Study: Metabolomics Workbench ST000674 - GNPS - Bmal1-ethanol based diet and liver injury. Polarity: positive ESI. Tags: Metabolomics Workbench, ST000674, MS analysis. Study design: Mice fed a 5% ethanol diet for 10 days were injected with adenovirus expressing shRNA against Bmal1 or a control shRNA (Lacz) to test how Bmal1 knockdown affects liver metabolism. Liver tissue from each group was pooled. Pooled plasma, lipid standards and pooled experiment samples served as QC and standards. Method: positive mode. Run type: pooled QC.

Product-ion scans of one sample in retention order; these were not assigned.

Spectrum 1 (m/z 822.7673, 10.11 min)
521.4546 (16), 522.4610 (36), 523.4677 (62), 524.4765 (83), 525.4795 (79), 547.4702 (25), 548.4760 (73), 549.4801 (100), 550.4916 (23), 551.4949 (26), 575.5037 (17), 576.5074 (63), 577.5108 (82), 578.5219 (10), 579.5249 (14), 604.5392 (11), 605.5422 (17), 805.7212 (7)

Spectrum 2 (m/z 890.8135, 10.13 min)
88.1140 (20), 575.5005 (3), 577.5205 (14), 579.5361 (11), 591.4958 (1), 603.5364 (3), 605.5538 (1), 617.5071 (1), 873.7495 (5), 877.7253 (1), 890.8121 (100)

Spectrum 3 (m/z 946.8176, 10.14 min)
116.1440 (6), 203.1798 (6), 269.2275 (6), 287.2382 (8), 311.2349 (5), 339.2902 (13), 599.5040 (16), 601.5193 (86), 603.5364 (5), 623.5070 (13), 625.5187 (100), 627.5348 (19), 645.4927 (8), 647.5056 (26), 649.5178 (18), 673.5200 (11), 911.7477 (5), 929.7530 (57)

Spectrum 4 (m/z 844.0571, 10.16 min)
184.0689 (51), 184.0796 (100), 233.1938 (9), 509.4391 (38), 537.4874 (53), 756.5567 (47)

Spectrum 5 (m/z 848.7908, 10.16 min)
547.4709 (12), 548.4767 (34), 549.4823 (55), 550.4922 (66), 551.4960 (75), 552.5069 (22), 553.5098 (24), 573.4881 (21), 574.4921 (75), 575.4962 (100), 576.5078 (47), 577.5107 (54), 578.5253 (6), 579.5266 (8), 602.5231 (26), 603.5272 (37), 813.7238 (8), 831.7353 (32)

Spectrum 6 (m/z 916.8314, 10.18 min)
88.1133 (18), 603.5360 (5), 605.5515 (30), 615.5056 (1), 899.7697 (5), 916.8258 (100)

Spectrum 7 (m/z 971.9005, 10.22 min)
88.1136 (89), 89.1174 (22), 102.1305 (5), 116.1442 (100), 117.1481 (12), 599.5037 (5), 604.5490 (4), 672.4553 (10), 845.5488 (5), 846.5491 (20), 856.7060 (5), 866.8259 (12), 876.6003 (8), 884.7413 (4), 903.7186 (5), 903.7476 (12), 906.6510 (15), 936.6910 (13)

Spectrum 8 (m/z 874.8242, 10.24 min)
261.2222 (6), 262.2258 (5), 550.4928 (5), 551.4977 (5), 573.4884 (13), 574.4928 (40), 575.4991 (68), 576.5078 (77), 577.5124 (100), 578.5230 (55), 579.5266 (60), 599.5041 (19), 600.5079 (72), 601.5121 (95), 602.5236 (14), 603.5274 (19), 839.7413 (12), 857.7513 (77)

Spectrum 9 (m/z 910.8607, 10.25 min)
262.2529 (9), 269.2270 (5), 287.2373 (7), 327.2897 (5), 563.5031 (13), 577.5229 (12), 589.5193 (100), 591.5331 (21), 611.5011 (24), 612.6078 (14), 613.5213 (19), 623.5023 (25), 625.5204 (12), 630.6207 (9), 637.5192 (10), 828.7168 (9), 892.8486 (71), 893.7589 (37)

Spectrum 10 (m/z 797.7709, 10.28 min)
495.4401 (9), 496.4446 (16), 523.4719 (53), 524.4753 (100), 551.5037 (23), 552.5067 (53), 579.5355 (5), 580.5374 (14)

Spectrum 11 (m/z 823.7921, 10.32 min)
521.4556 (5), 522.4609 (9), 523.4736 (38), 524.4771 (64), 549.4890 (53), 550.4922 (100), 551.5050 (14), 552.5081 (28), 577.5208 (23), 578.5231 (57), 606.5549 (6)

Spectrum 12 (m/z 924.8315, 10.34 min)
203.1790 (5), 269.2268 (6), 287.2378 (9), 313.2558 (7), 339.2903 (12), 575.5029 (5), 577.5190 (32), 601.5187 (11), 603.5347 (100), 623.5051 (8), 625.5193 (68), 627.5354 (13), 651.5348 (33), 889.7617 (4), 907.7762 (45)

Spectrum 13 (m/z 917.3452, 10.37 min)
611.8799 (14), 612.8846 (100), 613.8916 (71), 614.8957 (8), 917.3442 (98)

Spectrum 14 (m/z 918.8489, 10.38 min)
612.8860 (8), 613.8912 (100), 614.8954 (59), 918.8461 (14)

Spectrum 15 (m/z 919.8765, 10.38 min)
88.1136 (4), 613.8923 (47), 614.8964 (100), 615.8988 (42)

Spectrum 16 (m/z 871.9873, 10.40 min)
184.0694 (38), 369.3528 (80), 572.5775 (50), 574.4948 (25), 574.5850 (64), 576.4977 (100), 598.4759 (68), 599.5104 (51), 600.5217 (68), 784.5892 (97), 854.8409 (61)

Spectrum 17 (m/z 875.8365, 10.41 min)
263.2376 (6), 574.4925 (8), 575.5025 (65), 576.5057 (93), 577.5182 (88), 578.5208 (88), 580.5369 (5), 601.5184 (65), 602.5218 (100), 603.5358 (8), 604.5369 (19), 840.7521 (6), 858.7632 (37)

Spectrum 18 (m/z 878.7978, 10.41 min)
184.0754 (1), 575.5029 (2), 576.5063 (5), 577.5101 (12), 578.5166 (17), 579.5216 (16), 580.5278 (11), 581.5312 (7), 601.5134 (1), 602.5217 (4), 603.5265 (10), 604.5293 (14), 605.5331 (10), 606.5399 (1), 607.5516 (1), 861.7714 (4), 878.7981 (100)

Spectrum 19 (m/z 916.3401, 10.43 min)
610.8701 (6), 611.8792 (57), 612.8857 (52), 613.8904 (21), 614.8958 (2), 916.3381 (100)

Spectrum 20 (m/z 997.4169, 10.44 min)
88.1130 (75), 89.1151 (4), 102.1273 (24), 602.5156 (15), 997.4214 (100)

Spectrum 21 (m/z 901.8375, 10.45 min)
263.2368 (4), 339.2901 (6), 552.5074 (5), 576.5062 (6), 577.5189 (15), 578.5224 (29), 599.5037 (27), 600.5067 (50), 601.5182 (69), 602.5206 (100), 603.5340 (58), 604.5363 (87), 605.5518 (11), 606.5529 (22), 627.5341 (15), 628.5380 (35), 866.7687 (10), 884.7770 (70)

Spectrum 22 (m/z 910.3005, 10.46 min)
102.1289 (3), 357.0844 (1), 601.5322 (2), 605.8444 (13), 606.8447 (11), 607.8535 (24), 608.8515 (2), 608.8702 (4), 609.8568 (11), 609.8823 (3), 610.8730 (15), 611.8787 (5), 612.8847 (5), 623.4961 (1), 628.5531 (2), 893.2203 (3), 905.7648 (30), 910.3024 (100)

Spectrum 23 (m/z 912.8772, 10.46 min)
264.2678 (15), 269.2274 (6), 287.2365 (8), 565.5200 (7), 589.5186 (5), 591.5336 (90), 599.4994 (6), 611.5050 (6), 613.5182 (20), 614.6237 (16), 615.5338 (7), 625.5181 (20), 627.5387 (6), 630.6195 (10), 632.6371 (6), 639.5439 (6), 894.8625 (100), 895.7723 (23)

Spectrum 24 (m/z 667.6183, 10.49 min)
161.1359 (5), 163.1374 (6), 368.3369 (9), 369.3524 (32), 370.3559 (100), 371.3578 (92), 372.3641 (59), 667.6169 (66)

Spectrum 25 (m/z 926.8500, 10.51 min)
289.2528 (5), 297.2575 (5), 313.2740 (5), 315.2689 (11), 339.2903 (11), 577.5201 (87), 579.5322 (5), 601.5154 (8), 603.5353 (71), 605.5507 (22), 625.5204 (27), 627.5349 (100), 629.5507 (23), 631.5671 (5), 653.5513 (80), 891.7759 (10), 909.7921 (84)

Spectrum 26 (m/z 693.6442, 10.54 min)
369.3510 (26), 370.3548 (63), 371.3582 (100), 372.3609 (43)

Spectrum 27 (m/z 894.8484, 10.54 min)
88.1134 (16), 184.0698 (1), 549.4708 (3), 551.5013 (7), 552.5024 (3), 577.5129 (6), 577.5394 (1), 578.5191 (4), 579.5509 (1), 614.6219 (2), 807.5565 (1), 859.6747 (1), 859.7174 (2), 894.8423 (100)

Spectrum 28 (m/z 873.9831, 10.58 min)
184.0719 (12), 551.4985 (62), 573.4976 (16), 575.5098 (37), 576.5029 (100), 577.5196 (96), 577.5464 (10), 578.5228 (41), 599.4822 (10), 599.5038 (16), 600.4964 (27), 600.5185 (56), 602.5150 (13), 758.5570 (11), 758.5792 (15), 786.6039 (59), 856.7256 (31), 856.7590 (42)

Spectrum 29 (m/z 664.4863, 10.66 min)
161.1328 (5), 367.3456 (5), 369.3541 (100), 495.2502 (5), 552.3351 (13), 629.5279 (6), 629.5570 (4), 664.4815 (19)

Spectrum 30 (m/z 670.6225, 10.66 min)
369.3530 (15), 370.3563 (52), 371.3583 (100), 372.3616 (80), 373.3664 (20), 670.6293 (49)

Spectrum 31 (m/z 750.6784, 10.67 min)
88.1138 (6), 100.1132 (3), 102.0934 (33), 102.1283 (22), 369.3524 (16), 382.1835 (2), 470.4352 (6), 733.7546 (3), 750.6810 (100)

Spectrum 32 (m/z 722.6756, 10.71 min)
74.0991 (10), 102.1268 (11), 184.0756 (2), 369.3473 (20), 370.3475 (2), 397.3685 (3), 399.4138 (3), 400.3960 (3), 452.2048 (3), 452.2240 (3), 579.5245 (6), 580.5248 (5), 581.5358 (14), 607.5641 (27), 687.7512 (2), 705.7200 (8), 722.6761 (100)

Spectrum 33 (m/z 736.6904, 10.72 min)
88.0782 (8), 88.1130 (75), 116.1421 (10), 178.9990 (9), 184.0714 (4), 333.1681 (4), 334.1676 (3), 370.3494 (6), 431.2583 (4), 431.2794 (17), 683.5703 (4), 701.5707 (51), 718.6044 (4), 719.6185 (6), 719.7257 (4), 719.7471 (11), 736.6821 (100)

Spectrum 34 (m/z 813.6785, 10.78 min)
184.0734 (25), 185.0757 (1), 795.6779 (1), 813.6850 (100)

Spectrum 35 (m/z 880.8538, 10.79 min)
551.5031 (16), 577.5197 (23), 578.5228 (70), 579.5279 (93), 580.5383 (71), 581.5413 (74), 605.5492 (20), 606.5541 (68), 607.5590 (100)

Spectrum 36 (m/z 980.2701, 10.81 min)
221.0844 (5), 267.2663 (3), 281.0495 (8), 341.0160 (7), 355.0635 (4), 355.0808 (3), 429.0899 (19), 503.1153 (12), 605.5463 (8), 606.5519 (17), 607.5646 (3), 659.5908 (11), 677.5740 (4), 678.5840 (9), 679.5620 (7), 679.6046 (3), 680.5868 (13), 980.2740 (100)

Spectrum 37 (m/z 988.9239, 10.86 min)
88.1130 (5), 102.1286 (13), 116.1443 (1), 614.6118 (1), 643.6005 (2), 667.6112 (2), 871.7703 (1), 907.5630 (2), 971.8305 (3), 971.8578 (1), 985.6540 (1), 988.9284 (100)

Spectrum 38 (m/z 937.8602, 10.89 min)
88.1138 (100), 89.1170 (10), 871.7592 (4)

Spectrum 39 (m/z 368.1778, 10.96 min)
88.1141 (100), 89.1202 (26), 102.0937 (22), 102.1293 (44), 116.1414 (24), 127.0873 (28), 153.0526 (27), 163.1502 (21), 266.1474 (36), 281.1128 (27), 281.2039 (18), 291.2060 (37), 307.9358 (19), 307.9542 (29), 351.1640 (31), 351.2426 (41), 351.2976 (20), 368.1727 (73)

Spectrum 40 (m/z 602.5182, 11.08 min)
88.1140 (40), 416.2563 (4), 417.2588 (4), 525.2186 (3), 537.2487 (3), 602.5170 (100)

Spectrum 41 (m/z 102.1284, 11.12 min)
58.0686 (41), 60.0480 (58), 60.0837 (16), 72.0831 (8), 74.0985 (27), 102.1284 (100)

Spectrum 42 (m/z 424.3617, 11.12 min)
88.1105 (7), 89.0634 (15), 133.0844 (21), 177.1135 (8), 239.1476 (100), 337.1884 (6), 389.3022 (5), 407.3351 (43), 424.3632 (95)

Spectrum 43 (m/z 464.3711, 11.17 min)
74.0985 (100), 88.1107 (7), 102.1287 (10), 171.1355 (5), 343.0245 (8), 431.0707 (7), 447.1245 (16), 464.3704 (94)

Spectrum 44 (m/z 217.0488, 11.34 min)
98.9776 (100), 105.0323 (5), 115.9606 (6), 115.9663 (5), 133.9748 (13), 135.0004 (5), 157.0149 (10), 157.0234 (10), 158.0126 (82), 175.9836 (11), 217.0496 (18)

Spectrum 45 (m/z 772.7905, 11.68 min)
184.0736 (9), 279.2300 (4), 298.2771 (3), 475.5234 (37), 492.5518 (6), 571.6170 (4), 755.7664 (73), 772.7916 (100)

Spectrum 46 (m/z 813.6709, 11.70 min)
184.0728 (100), 795.6751 (5)

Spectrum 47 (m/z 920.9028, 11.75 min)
369.3527 (7), 577.5189 (13), 619.6094 (4), 621.6185 (52), 647.6364 (79), 649.6473 (11), 675.6612 (8), 835.6699 (11), 838.6896 (7), 903.7554 (4), 903.8705 (6), 920.8963 (100)

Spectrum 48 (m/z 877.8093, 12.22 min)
576.5121 (3), 577.5188 (21), 578.5220 (41), 579.5310 (2), 580.5347 (2), 603.5339 (12), 604.5376 (27), 860.7759 (2), 877.8028 (100)

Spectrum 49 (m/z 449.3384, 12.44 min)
59.0638 (50), 449.3400 (100)

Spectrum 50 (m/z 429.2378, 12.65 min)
88.1132 (25), 89.1122 (6), 102.1277 (17), 103.1336 (7), 116.1445 (7), 165.0900 (24), 249.0236 (6), 311.0411 (8), 324.9915 (8), 327.1558 (8), 368.8901 (6), 368.9490 (7), 368.9951 (18), 369.0363 (21), 383.3280 (13), 383.3474 (7), 412.0595 (6), 429.2386 (100)

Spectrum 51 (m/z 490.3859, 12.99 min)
83.0881 (5), 88.1135 (14), 100.1131 (45), 102.1288 (3), 149.0261 (3), 391.2823 (2), 455.3421 (4), 473.2988 (2), 490.3884 (100)

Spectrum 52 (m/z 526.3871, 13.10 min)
89.0607 (2), 103.0392 (4), 133.0854 (4), 147.0616 (1), 177.1094 (2), 207.1191 (2), 235.1134 (1), 295.1759 (5), 341.1793 (24), 509.3957 (2), 526.3939 (100)

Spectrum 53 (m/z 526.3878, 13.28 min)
89.0630 (8), 103.0396 (11), 133.0852 (14), 175.0989 (7), 177.1105 (4), 207.1245 (8), 235.1190 (11), 295.1757 (8), 323.1718 (6), 341.1815 (100), 509.4081 (14)

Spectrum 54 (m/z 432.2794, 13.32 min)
88.1124 (24), 89.0623 (14), 102.1293 (24), 119.0847 (5), 131.0670 (5), 133.0835 (11), 135.0773 (5), 177.1142 (10), 349.9922 (4), 350.1797 (4), 354.9349 (13), 371.9425 (7), 371.9725 (10), 372.2274 (7), 379.9236 (24), 414.9594 (8), 415.2123 (15), 415.2561 (100)

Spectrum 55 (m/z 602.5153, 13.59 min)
88.1136 (100), 133.0864 (5), 416.2574 (11), 417.2574 (16), 525.2142 (10), 537.2533 (4), 555.2661 (6)

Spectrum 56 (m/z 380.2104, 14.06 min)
60.0848 (4), 88.1141 (24), 89.0615 (6), 102.1287 (100), 133.0853 (6), 195.1240 (33), 201.0479 (4), 251.0462 (11), 259.9353 (9), 279.0930 (85), 286.9699 (5), 301.8867 (18), 363.1739 (7), 363.3118 (32)

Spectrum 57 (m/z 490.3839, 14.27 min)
83.0870 (3), 88.1134 (15), 100.1128 (46), 149.0245 (2), 473.2964 (5), 473.3238 (2), 490.3882 (100)

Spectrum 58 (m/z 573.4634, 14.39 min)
59.0628 (18), 88.1146 (1), 573.4658 (100)

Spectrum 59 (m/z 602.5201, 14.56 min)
88.1139 (64), 416.2568 (7), 417.2607 (13), 525.2080 (8), 537.2463 (3), 555.2695 (7), 585.4409 (12), 602.5164 (100)

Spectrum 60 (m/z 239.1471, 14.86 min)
59.0531 (15), 77.0403 (19), 80.9496 (13), 84.0831 (13), 88.1120 (5), 102.1288 (10), 105.0336 (53), 116.1421 (17), 127.0517 (12), 154.0878 (6), 155.0471 (14), 163.0755 (100), 169.1002 (10), 170.0830 (14), 179.0823 (6), 180.9772 (36), 197.0936 (35), 197.1411 (8)

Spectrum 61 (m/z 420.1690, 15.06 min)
88.1137 (11), 224.9506 (5), 252.9844 (9), 255.9805 (9), 268.9735 (5), 281.0143 (11), 282.9590 (6), 295.0035 (7), 297.0120 (15), 309.0498 (10), 313.0046 (72), 325.0414 (100), 337.0763 (7), 343.0518 (8), 355.0871 (13), 403.1472 (26), 420.1718 (69)

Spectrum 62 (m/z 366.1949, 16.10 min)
88.1143 (46), 201.0472 (14), 263.0139 (7), 279.0926 (100), 306.1531 (4), 366.1995 (28)

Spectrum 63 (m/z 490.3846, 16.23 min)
83.0883 (5), 88.1140 (13), 100.1130 (54), 149.0285 (2), 473.3453 (5), 490.3912 (100)

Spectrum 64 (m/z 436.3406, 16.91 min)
88.1139 (10), 149.0245 (40), 167.0339 (9), 263.0506 (2), 271.9723 (8), 279.1642 (3), 391.2865 (40), 419.3157 (7), 436.3426 (100)

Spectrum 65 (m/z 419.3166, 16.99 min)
71.0877 (15), 85.1018 (6), 88.1143 (8), 89.1154 (5), 127.1501 (12), 149.0226 (72), 167.0393 (4), 239.1342 (4), 275.1581 (6), 287.0221 (3), 293.1837 (5), 336.1959 (4), 337.1152 (4), 340.9445 (6), 358.9667 (4), 419.3140 (100)

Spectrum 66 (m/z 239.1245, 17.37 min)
80.9499 (28), 84.0799 (11), 102.1269 (10), 105.0331 (51), 116.1452 (28), 127.0524 (21), 127.0874 (14), 133.0822 (12), 152.0755 (11), 154.0881 (16), 155.0439 (18), 163.0765 (100), 170.0812 (22), 180.9777 (74), 197.0928 (54), 197.1474 (16), 221.0776 (23), 221.1065 (11)

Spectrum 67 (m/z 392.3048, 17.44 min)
149.0234 (100), 150.0267 (49), 167.0341 (12), 168.0372 (7), 280.1636 (7)

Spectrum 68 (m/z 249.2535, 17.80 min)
86.0984 (23), 118.1236 (31), 132.1388 (100), 166.1345 (9), 249.2538 (37)

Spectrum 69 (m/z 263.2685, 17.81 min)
83.0006 (10), 86.0973 (14), 101.0108 (13), 104.9927 (7), 132.1388 (100), 143.0207 (10), 143.0556 (26), 203.0766 (8), 203.1125 (13), 263.2693 (26)

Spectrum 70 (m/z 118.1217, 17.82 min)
58.0685 (18), 72.0833 (15), 74.0631 (4), 86.0981 (100), 100.1132 (5), 101.1203 (9), 118.1238 (85)

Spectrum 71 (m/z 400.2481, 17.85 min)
74.0982 (22), 88.1140 (100), 184.0804 (5), 359.2173 (5), 383.2264 (5), 383.2859 (7), 400.2443 (33)

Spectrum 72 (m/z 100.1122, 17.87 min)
55.0579 (89), 58.0700 (4), 83.0874 (74), 100.1139 (100)

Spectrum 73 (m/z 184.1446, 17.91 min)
59.0663 (2), 84.0818 (33), 101.1093 (51), 125.0190 (7), 142.9356 (20), 142.9408 (9), 166.0992 (4), 167.1093 (6), 184.1422 (100)

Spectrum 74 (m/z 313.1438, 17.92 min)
85.0388 (4), 91.0561 (68), 149.0232 (100), 205.0835 (17), 313.1458 (53)
